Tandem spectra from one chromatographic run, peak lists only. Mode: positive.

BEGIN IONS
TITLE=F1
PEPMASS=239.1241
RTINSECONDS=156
121.0524 23
133.0534 60
134.0596 12
147.0704 12
161.0869 39
175.1036 29
179.0987 14
193.1156 13
203.1009 40
221.1125 100
END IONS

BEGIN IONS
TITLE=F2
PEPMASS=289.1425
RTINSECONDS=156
97.0496 6
103.0289 14
107.0242 11
123.0681 9
131.0263 8
141.0804 49
144.0592 21
182.1351 6
198.0837 8
289.1427 100
END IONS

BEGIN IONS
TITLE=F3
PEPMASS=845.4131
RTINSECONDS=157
118.0623 12
298.0742 8
316.0858 29
739.4197 10
783.4108 45
784.4136 21
801.4218 100
802.4249 44
803.4252 14
845.4120 17
END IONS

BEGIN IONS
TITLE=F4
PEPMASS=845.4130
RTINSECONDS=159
118.0622 14
316.0861 30
486.3248 17
783.4109 50
784.4146 23
785.4166 9
801.4213 100
802.4235 48
803.4280 18
845.4124 16
END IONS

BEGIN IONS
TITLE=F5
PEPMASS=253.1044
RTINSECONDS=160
137.0851 62
147.0705 38
151.1020 48
161.0868 33
175.0672 13
193.1160 20
207.0960 30
211.1285 26
235.0920 38
251.1618 100
END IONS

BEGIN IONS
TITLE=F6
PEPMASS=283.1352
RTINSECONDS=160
109.0507 4
120.0565 9
133.0092 17
149.0858 6
150.0932 8
151.1020 100
152.1053 9
235.1296 5
236.1615 10
283.1358 64
END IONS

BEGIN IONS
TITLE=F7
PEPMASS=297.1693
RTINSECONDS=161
137.0851 62
138.0885 6
151.1022 10
179.0993 38
183.0940 5
197.1112 25
211.1278 13
279.1584 5
295.1890 5
297.1692 100
END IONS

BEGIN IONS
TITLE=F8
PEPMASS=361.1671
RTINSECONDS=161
86.0695 16
132.0067 26
144.0073 15
171.1286 13
189.9988 13
200.0744 100
200.1114 28
201.0788 12
285.1324 41
361.1668 35
END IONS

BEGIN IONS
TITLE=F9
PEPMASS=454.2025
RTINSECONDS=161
84.0173 26
130.0272 58
200.0744 100
213.1073 32
285.1350 37
356.2088 27
373.2371 77
374.2406 26
452.2007 44
454.2081 38
END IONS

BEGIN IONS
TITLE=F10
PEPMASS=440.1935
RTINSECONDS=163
200.0739 7
234.0611 9
298.0727 7
316.0862 13
319.1183 7
409.1927 10
409.6934 6
418.1981 13
437.2299 100
438.2335 34
END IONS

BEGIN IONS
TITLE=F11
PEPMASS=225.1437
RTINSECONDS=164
70.0362 4
95.0346 3
109.0508 9
110.0592 15
111.0670 98
112.0702 4
123.0681 5
179.1360 5
207.1316 10
225.1437 100
END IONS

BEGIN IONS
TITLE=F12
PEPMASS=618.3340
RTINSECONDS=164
200.0752 6
218.0867 12
285.1339 12
303.1433 23
356.2090 4
373.2362 11
486.3244 15
540.0037 14
558.0129 4
618.3340 100
END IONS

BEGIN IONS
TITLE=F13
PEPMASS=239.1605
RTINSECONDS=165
97.0498 12
123.0680 14
124.0757 16
125.0822 4
139.1008 100
140.1039 8
151.1021 5
179.1356 9
239.1604 62
END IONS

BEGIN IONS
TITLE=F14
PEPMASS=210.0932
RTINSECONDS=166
134.0607 13
135.0682 8
146.0619 9
149.0860 100
150.0904 12
151.1014 9
161.0871 26
163.1024 27
173.0885 9
191.0997 11
END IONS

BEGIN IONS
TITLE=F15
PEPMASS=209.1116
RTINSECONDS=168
135.0692 54
149.0499 23
149.0856 69
150.0937 39
163.0669 100
163.1018 67
164.0737 45
164.1090 27
193.1160 67
209.1115 72
END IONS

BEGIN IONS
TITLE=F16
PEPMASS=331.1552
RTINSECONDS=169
97.0498 3
105.0447 41
106.0480 4
201.1215 19
202.1246 3
227.0874 5
245.1138 2
313.1441 4
329.1775 4
331.1552 100
END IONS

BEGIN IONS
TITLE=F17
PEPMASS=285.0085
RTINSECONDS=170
92.0230 75
93.0259 5
108.0192 100
110.0351 5
129.9939 10
144.0595 9
155.9908 71
265.1785 7
266.1740 5
283.1895 21
END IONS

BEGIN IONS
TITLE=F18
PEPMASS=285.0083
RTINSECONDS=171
92.0232 18
105.0448 21
108.0205 27
144.0582 15
155.9897 21
221.1488 14
265.1406 11
265.1772 37
266.1803 12
283.1893 100
END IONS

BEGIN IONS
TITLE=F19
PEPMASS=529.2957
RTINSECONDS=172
128.0473 9
157.0759 5
199.0900 30
256.1515 22
284.1484 100
285.1520 17
355.1884 38
356.1906 9
526.2867 20
527.2911 8
END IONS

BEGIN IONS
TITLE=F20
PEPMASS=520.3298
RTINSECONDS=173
89.0327 70
110.0450 22
118.0614 26
120.0569 29
133.0627 100
177.0915 45
184.0779 20
202.0815 20
518.2166 19
518.2709 27
END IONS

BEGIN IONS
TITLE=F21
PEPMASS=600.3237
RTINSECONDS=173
132.0060 4
200.0747 33
285.1328 56
286.1357 8
299.1492 4
356.2100 8
373.2365 9
383.2223 5
572.3275 4
600.3235 100
END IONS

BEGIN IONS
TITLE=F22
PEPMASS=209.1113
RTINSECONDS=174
135.0692 95
136.0742 8
148.0779 14
149.0861 61
150.0937 51
163.1028 99
164.1099 36
165.1174 8
191.0999 27
209.1118 100
END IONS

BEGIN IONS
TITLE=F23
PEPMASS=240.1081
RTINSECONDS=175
94.0386 22
120.0206 9
134.0377 17
138.0331 14
162.0348 100
162.0713 18
163.0380 8
180.0470 20
204.0850 20
222.0962 18
END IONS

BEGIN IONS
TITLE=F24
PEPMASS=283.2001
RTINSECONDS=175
70.0356 40
112.0629 9
123.0682 12
133.0088 9
137.0849 10
141.0805 48
144.0593 100
145.0625 11
153.1175 27
265.1771 10
END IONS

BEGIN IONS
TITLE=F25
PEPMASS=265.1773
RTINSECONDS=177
135.0695 2
149.0862 7
150.0940 18
151.1019 41
152.1054 4
161.0880 2
177.1195 2
265.1779 100
END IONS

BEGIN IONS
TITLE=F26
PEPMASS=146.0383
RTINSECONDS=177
65.0082 5
91.0276 100
92.0314 11
115.0340 5
116.0249 8
117.0334 74
118.0407 61
119.0429 7
144.0582 5
146.0408 5
END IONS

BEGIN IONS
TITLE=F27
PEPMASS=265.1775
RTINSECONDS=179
110.0470 14
137.0850 13
149.0851 13
150.0937 15
151.1024 40
161.0860 10
189.1203 14
209.1103 10
231.1339 15
265.1775 100
END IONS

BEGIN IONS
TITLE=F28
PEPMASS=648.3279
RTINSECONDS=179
86.0704 11
110.0456 13
202.0785 11
248.0787 21
285.1330 13
291.1810 14
333.1369 21
373.2361 14
486.3242 19
648.3272 100
END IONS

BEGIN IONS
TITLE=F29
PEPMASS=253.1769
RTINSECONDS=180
110.0592 27
120.0567 20
139.1015 5
153.1179 100
154.1217 7
160.0910 5
176.0517 6
235.1659 22
251.1609 7
253.1774 81
END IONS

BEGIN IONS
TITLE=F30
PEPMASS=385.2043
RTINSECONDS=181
118.0621 18
201.0762 35
283.0954 26
323.2004 17
324.6951 15
332.2063 45
332.7082 16
341.2118 37
383.1535 100
383.2083 17
END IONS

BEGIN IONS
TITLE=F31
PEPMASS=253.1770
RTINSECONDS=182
97.0499 10
123.0680 19
124.0756 12
138.0938 3
139.1009 100
140.1040 8
165.1189 8
211.1276 5
253.1769 96
END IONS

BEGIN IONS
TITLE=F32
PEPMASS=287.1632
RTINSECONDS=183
103.0288 18
105.0443 11
107.0246 15
123.0682 7
131.0258 9
139.1010 71
168.0696 12
199.1053 6
227.1391 7
287.1635 100
END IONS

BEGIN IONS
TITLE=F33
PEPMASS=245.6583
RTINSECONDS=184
83.0330 16
109.0486 37
110.0470 100
137.0851 16
158.1016 25
166.1024 22
191.1362 29
200.1514 28
205.1513 59
219.1683 19
END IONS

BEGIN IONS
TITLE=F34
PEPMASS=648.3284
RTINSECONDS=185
171.1298 7
200.0737 8
248.0804 15
285.1323 16
333.1386 27
373.2377 12
486.3243 39
487.3281 12
646.3570 8
648.3278 100
END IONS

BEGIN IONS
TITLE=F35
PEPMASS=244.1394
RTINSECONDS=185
96.0182 11
130.0414 16
145.0545 22
166.1020 16
170.0522 25
172.0675 100
198.0488 92
199.0514 11
216.0600 42
242.1581 13
END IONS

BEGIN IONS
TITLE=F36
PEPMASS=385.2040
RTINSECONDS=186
201.0752 56
228.0537 26
332.2072 39
341.1415 26
341.2117 30
367.1641 45
369.1369 28
383.1521 97
383.2126 32
383.2459 100
END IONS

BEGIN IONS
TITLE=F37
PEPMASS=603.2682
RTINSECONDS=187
118.0623 22
393.2679 71
394.2718 20
503.3185 31
544.3845 46
561.4130 13
562.3974 100
563.4022 17
600.3181 14
601.3294 14
END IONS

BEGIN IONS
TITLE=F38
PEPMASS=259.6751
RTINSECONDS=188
109.0384 39
110.0465 100
137.0846 41
138.0926 31
172.1181 28
205.1532 33
214.1681 48
219.1564 36
233.1856 36
247.2028 20
END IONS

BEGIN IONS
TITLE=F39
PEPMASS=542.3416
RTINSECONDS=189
111.0305 20
118.0620 9
421.2630 9
439.2751 42
440.2773 12
465.3152 12
480.3391 48
481.3426 16
498.3498 100
499.3531 31
END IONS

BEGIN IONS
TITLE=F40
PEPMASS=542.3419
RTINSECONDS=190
111.0307 25
118.0621 10
421.2640 10
439.2746 45
440.2780 13
465.3141 11
480.3393 48
481.3418 14
498.3503 100
499.3524 28
END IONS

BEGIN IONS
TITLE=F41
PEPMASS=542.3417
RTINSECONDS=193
111.0307 21
118.0622 9
421.2638 10
439.2751 52
440.2781 13
465.3157 11
480.3391 50
481.3418 15
498.3501 100
499.3534 29
END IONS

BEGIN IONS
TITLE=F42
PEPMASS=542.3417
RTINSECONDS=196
111.0305 30
118.0623 15
421.2643 15
439.2752 59
440.2784 16
465.3151 16
480.3396 62
481.3421 18
498.3502 100
499.3528 30
END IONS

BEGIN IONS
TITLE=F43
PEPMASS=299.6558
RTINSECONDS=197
84.0165 40
105.0458 30
110.0464 31
144.0588 28
156.0553 21
167.0411 32
185.0530 73
213.0493 100
266.1091 22
297.2053 29
END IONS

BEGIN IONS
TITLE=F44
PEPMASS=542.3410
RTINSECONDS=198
111.0303 25
118.0622 16
439.2745 61
440.2780 16
465.3151 16
480.3383 61
481.3417 19
496.3316 16
498.3476 100
499.3523 31
END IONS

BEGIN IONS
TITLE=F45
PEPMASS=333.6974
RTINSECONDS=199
111.0301 62
118.0624 68
136.0651 36
152.0972 50
170.1090 100
233.1608 53
245.1613 47
250.1807 45
329.2484 67
331.1917 41
END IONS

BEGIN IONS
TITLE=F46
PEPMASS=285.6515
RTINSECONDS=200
70.0360 7
84.0535 13
124.0635 8
129.0500 7
209.1432 100
223.1404 9
231.1389 40
240.1456 7
245.1374 15
253.1306 18
END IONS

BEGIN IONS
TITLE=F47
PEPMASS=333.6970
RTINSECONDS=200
105.0451 22
118.0626 7
133.0090 23
193.1159 10
201.0755 12
201.1214 100
202.1250 16
289.2161 6
319.2268 11
331.1939 8
END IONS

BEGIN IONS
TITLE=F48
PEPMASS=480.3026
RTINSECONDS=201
95.0340 19
110.0472 4
124.0635 5
156.0559 6
168.0569 73
169.0603 7
407.2838 9
436.2766 7
466.2865 5
480.3019 100
END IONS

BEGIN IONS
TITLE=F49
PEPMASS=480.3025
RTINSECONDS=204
95.0342 21
110.0459 20
168.0571 67
399.2685 32
423.2798 18
436.2746 36
445.2753 22
477.3041 28
478.2975 20
480.3025 100
END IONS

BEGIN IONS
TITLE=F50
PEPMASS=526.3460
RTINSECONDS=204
111.0306 45
118.0623 12
405.2682 7
423.2795 47
424.2827 12
449.3197 18
464.3439 55
465.3472 16
482.3548 100
483.3580 30
END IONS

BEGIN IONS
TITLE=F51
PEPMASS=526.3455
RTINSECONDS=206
111.0306 49
118.0623 14
405.2684 9
423.2795 55
424.2829 15
449.3205 21
464.3436 58
465.3469 16
482.3547 100
483.3582 31
END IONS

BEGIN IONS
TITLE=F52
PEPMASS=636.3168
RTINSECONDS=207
139.0897 11
151.0906 23
155.0860 10
162.0018 9
179.0297 21
233.0437 7
275.1883 7
293.1993 100
294.2025 20
308.0798 22
END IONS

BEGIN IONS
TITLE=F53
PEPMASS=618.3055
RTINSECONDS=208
151.0907 32
155.0863 14
179.0292 25
293.1995 100
294.2043 18
308.0802 22
475.9899 13
477.9857 23
540.0040 67
558.0150 22
END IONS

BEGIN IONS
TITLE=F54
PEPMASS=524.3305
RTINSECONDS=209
111.0308 33
118.0624 18
421.2636 50
447.3052 20
462.3285 53
463.3321 17
464.3427 16
480.3398 100
481.3430 32
482.3542 27
END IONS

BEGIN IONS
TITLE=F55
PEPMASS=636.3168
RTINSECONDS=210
139.0899 15
151.0907 25
155.0861 13
170.1095 11
179.0294 22
293.1990 100
294.2033 19
308.0802 24
593.4244 10
634.3549 11
END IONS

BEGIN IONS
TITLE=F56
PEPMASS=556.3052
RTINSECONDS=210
143.0057 32
293.1997 22
435.2277 32
453.2368 59
479.2775 24
494.3017 58
512.3116 100
512.3653 31
513.3152 32
514.3242 22
END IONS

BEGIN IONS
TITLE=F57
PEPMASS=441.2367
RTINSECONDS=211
321.2427 5
325.1467 6
336.1901 5
423.2260 35
423.2786 7
424.2294 11
425.2947 24
439.2169 20
439.2793 9
441.2363 100
END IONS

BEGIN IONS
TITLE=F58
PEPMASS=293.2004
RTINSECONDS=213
95.0228 6
120.0570 16
144.0586 7
151.0906 50
153.0195 6
163.1152 14
176.1241 10
246.2074 21
274.2038 100
275.2070 21
END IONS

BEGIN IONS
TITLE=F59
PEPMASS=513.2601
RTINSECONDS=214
111.0307 44
407.2834 51
433.3244 22
448.3481 59
449.3502 28
466.3596 97
467.3628 51
468.2856 19
495.2484 21
513.2596 100
END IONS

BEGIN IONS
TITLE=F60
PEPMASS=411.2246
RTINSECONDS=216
182.0810 60
234.1339 16
266.1076 19
291.2065 16
322.1729 19
324.1889 100
325.1924 21
393.2671 31
409.2998 93
411.2246 42
END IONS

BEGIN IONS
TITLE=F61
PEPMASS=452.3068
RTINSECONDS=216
110.0466 30
156.0563 32
393.2497 5
406.2997 34
407.3033 10
408.3137 5
411.2612 10
437.2424 27
437.2945 6
452.3066 100
END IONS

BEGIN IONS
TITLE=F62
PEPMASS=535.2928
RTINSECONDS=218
140.0462 32
176.1246 48
234.1339 49
290.1994 45
291.2076 100
432.2260 70
458.2668 33
473.2901 58
491.3013 95
492.3056 30
END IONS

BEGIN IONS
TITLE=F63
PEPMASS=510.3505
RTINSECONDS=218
111.0307 53
118.0624 17
363.2918 26
375.2928 33
407.2847 59
433.3242 23
448.3481 62
449.3523 19
466.3587 100
467.3616 33
END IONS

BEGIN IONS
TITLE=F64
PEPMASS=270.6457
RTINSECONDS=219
143.0052 7
167.0409 7
169.0513 10
184.0715 12
185.0527 7
195.0377 26
225.0502 41
243.0621 100
244.0650 17
253.0459 8
END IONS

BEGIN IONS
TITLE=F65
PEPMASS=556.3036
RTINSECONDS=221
143.0053 36
453.2731 41
494.3038 47
494.3349 56
496.3154 36
512.3151 86
512.3453 100
513.3491 35
514.3282 61
554.3418 34
END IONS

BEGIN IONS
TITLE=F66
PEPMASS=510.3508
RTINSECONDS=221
111.0306 53
375.2931 19
405.2687 15
407.2838 61
408.2870 17
433.3243 21
448.3482 54
449.3517 15
466.3589 100
467.3619 33
END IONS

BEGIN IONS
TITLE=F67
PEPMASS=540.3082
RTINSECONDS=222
295.2153 21
401.2194 24
419.2304 100
420.2333 28
437.2419 61
438.2451 15
463.2823 27
478.3061 44
496.3165 75
497.3200 24
END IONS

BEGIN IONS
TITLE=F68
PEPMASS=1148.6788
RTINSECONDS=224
367.2260 22
381.2060 16
438.2299 23
513.3002 67
514.3029 18
551.3175 45
552.3204 13
636.3722 100
637.3756 35
1002.6058 11
END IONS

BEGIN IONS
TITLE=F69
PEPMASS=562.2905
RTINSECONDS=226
140.0459 100
191.0307 15
419.3205 13
441.2133 29
445.2079 21
459.2245 81
460.2269 22
475.2206 12
500.2880 45
501.2924 13
END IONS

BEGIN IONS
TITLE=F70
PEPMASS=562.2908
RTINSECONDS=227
140.0462 100
419.3207 19
441.2134 29
445.2077 19
459.2239 85
460.2271 22
475.2194 12
500.2887 44
501.2899 15
562.2932 13
END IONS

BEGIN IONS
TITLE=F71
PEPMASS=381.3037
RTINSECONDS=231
137.0851 16
138.0918 4
265.1781 17
345.2816 9
363.2927 100
364.2960 23
381.3036 52
END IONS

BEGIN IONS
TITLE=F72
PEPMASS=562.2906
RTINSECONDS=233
140.0462 100
191.0309 20
419.3198 11
441.2130 31
445.2079 17
459.2241 79
460.2266 21
475.2183 13
500.2883 39
501.2928 12
END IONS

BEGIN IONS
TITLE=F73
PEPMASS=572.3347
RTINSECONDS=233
118.0621 8
143.0058 14
168.0394 9
201.0760 8
437.2416 20
510.3327 47
511.3358 16
528.3441 100
529.3473 32
530.3458 10
END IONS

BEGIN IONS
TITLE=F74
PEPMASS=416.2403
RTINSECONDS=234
144.0630 8
170.0802 46
171.0836 5
216.0891 100
217.0923 10
218.0864 4
END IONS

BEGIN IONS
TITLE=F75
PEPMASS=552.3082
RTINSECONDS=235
118.0627 11
431.2316 35
449.2417 32
450.2446 12
490.3068 55
491.3089 18
508.3172 100
509.3197 35
510.3157 12
537.2986 13
END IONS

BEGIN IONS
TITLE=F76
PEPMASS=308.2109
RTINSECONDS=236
180.1197 94
192.1196 23
194.1007 23
262.2034 45
263.2332 20
272.1875 24
290.1995 67
291.2321 100
292.2361 15
308.2126 30
END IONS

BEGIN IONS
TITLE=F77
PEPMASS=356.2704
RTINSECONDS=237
194.1364 16
212.1478 7
222.1320 20
240.1448 24
278.2361 23
296.2466 100
297.2507 15
324.2430 6
354.2245 5
356.2703 64
END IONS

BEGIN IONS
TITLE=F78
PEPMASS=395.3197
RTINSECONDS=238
151.1019 15
279.1947 16
359.2975 8
365.2721 28
375.2925 12
377.3089 100
378.3122 25
393.2687 13
393.3022 12
395.3199 63
END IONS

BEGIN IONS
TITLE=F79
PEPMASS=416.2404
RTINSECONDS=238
144.0624 7
170.0803 40
171.0837 4
216.0892 100
217.0925 11
218.0864 4
413.2749 3
END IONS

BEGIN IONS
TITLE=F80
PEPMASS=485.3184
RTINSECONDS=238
144.0593 9
237.1436 9
333.2442 28
435.2817 10
453.2921 59
454.2943 20
482.2640 28
483.2647 14
483.3362 16
485.3184 100
END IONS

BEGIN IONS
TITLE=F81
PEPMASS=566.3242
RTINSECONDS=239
118.0620 10
143.0054 16
307.1001 17
445.2467 13
463.2578 30
489.2984 14
504.3223 58
505.3254 19
522.3333 100
523.3359 33
END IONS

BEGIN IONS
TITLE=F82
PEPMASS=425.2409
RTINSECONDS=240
236.1328 14
280.1248 14
282.1401 100
283.1428 20
338.2055 86
339.2086 15
405.3047 51
407.2296 27
423.3140 18
425.2410 67
END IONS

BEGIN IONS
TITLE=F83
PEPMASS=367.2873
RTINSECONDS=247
109.0511 13
110.0580 3
219.1337 4
237.1449 12
317.2484 25
318.2522 5
335.2596 100
336.2625 20
349.2760 8
367.2873 38
END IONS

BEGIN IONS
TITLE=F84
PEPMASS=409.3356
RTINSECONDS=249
165.1181 12
293.2113 15
350.2964 19
373.3121 7
389.2726 20
390.2734 6
391.3244 94
392.3288 26
407.3196 100
409.3344 61
END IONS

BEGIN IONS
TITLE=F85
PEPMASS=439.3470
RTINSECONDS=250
181.1147 8
389.2725 14
407.3202 100
408.3236 29
421.3004 26
422.3022 8
424.2625 9
425.3096 28
437.3298 8
439.3472 67
END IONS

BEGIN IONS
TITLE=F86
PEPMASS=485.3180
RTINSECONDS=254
357.2448 20
363.2563 16
375.2570 42
376.2590 12
399.2577 20
417.2698 14
435.2791 28
453.2909 100
454.2940 29
485.3193 30
END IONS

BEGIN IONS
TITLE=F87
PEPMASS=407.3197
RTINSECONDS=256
149.0861 9
277.1786 10
375.2927 100
376.2965 25
377.2998 3
407.3199 57
END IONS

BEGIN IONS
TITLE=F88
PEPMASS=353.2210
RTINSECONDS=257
150.1045 6
151.0892 8
236.1500 10
293.1998 6
333.2805 8
335.2100 81
336.2120 15
336.2399 9
351.2922 24
353.2198 100
END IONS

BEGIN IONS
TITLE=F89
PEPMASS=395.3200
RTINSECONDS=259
137.0850 13
175.1036 22
265.1784 13
345.2804 10
363.2925 100
364.2949 24
365.2959 3
377.2569 5
393.3048 5
395.3200 39
END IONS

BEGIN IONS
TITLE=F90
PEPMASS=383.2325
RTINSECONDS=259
331.1611 6
333.1924 8
349.2764 6
363.2557 8
363.2914 6
364.2768 6
365.2214 100
366.2248 16
381.3011 14
383.2324 92
END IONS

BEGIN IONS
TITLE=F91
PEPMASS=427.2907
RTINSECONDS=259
134.0040 25
208.1172 19
378.2823 25
395.2660 95
396.2694 25
406.3077 100
407.3082 28
424.3187 38
425.3142 33
427.2921 37
END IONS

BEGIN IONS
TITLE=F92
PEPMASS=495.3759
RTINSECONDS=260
237.1453 4
365.2355 8
445.3382 10
463.3490 100
464.3522 29
465.3550 5
495.3756 99
END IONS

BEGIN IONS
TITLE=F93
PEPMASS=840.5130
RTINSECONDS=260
167.0616 47
185.0736 39
280.1534 100
298.1651 64
392.2113 38
397.2379 54
484.2728 33
505.2989 78
615.3711 58
622.3801 34
END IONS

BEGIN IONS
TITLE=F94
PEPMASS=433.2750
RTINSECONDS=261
136.0394 65
137.0234 100
138.0256 7
286.1669 4
303.2333 4
304.1810 6
415.2621 11
417.3052 28
418.3059 5
431.3246 5
END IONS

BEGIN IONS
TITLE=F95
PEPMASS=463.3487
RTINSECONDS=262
191.1372 1
237.1448 2
319.2276 1
365.2354 2
435.3140 1
445.3370 11
446.3413 4
460.3128 1
461.3324 4
463.3488 100
END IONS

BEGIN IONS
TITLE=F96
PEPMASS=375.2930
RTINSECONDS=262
95.0585 2
149.0856 2
151.1010 2
175.1029 1
183.1197 2
189.1205 3
357.2831 5
359.2971 2
373.2798 2
375.2931 100
END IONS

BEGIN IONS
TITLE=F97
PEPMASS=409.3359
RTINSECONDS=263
84.0169 5
130.0270 22
147.0549 6
151.1019 12
279.1947 11
359.2973 6
377.3086 100
378.3122 25
407.3201 12
409.3357 45
END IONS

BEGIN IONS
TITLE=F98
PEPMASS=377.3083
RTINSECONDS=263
150.0947 1
151.1022 4
152.1085 1
267.1927 1
279.1941 2
357.2813 1
359.2968 5
360.2958 2
375.2929 13
377.3084 100
END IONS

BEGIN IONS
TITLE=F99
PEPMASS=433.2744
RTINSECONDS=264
137.0234 100
143.0061 9
337.2395 15
401.2731 13
403.2888 25
415.2572 15
417.3039 29
419.2845 13
430.3272 10
431.3230 16
END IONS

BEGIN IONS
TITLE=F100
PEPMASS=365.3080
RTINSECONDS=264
345.2807 19
346.2844 5
363.2921 100
365.3057 16
END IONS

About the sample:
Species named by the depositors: Several mushrooms species
MS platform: impact HD
Study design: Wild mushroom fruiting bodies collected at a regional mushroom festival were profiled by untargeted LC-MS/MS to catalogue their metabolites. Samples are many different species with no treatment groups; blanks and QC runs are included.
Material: mushroom fruiting body tissue
Extract: methanol
Setting: wild collected, mushroom festival, rural
Data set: Mount Pisgah Mushrooms 2019 Samples
Keywords: Mushrooms, Mount Pisgah
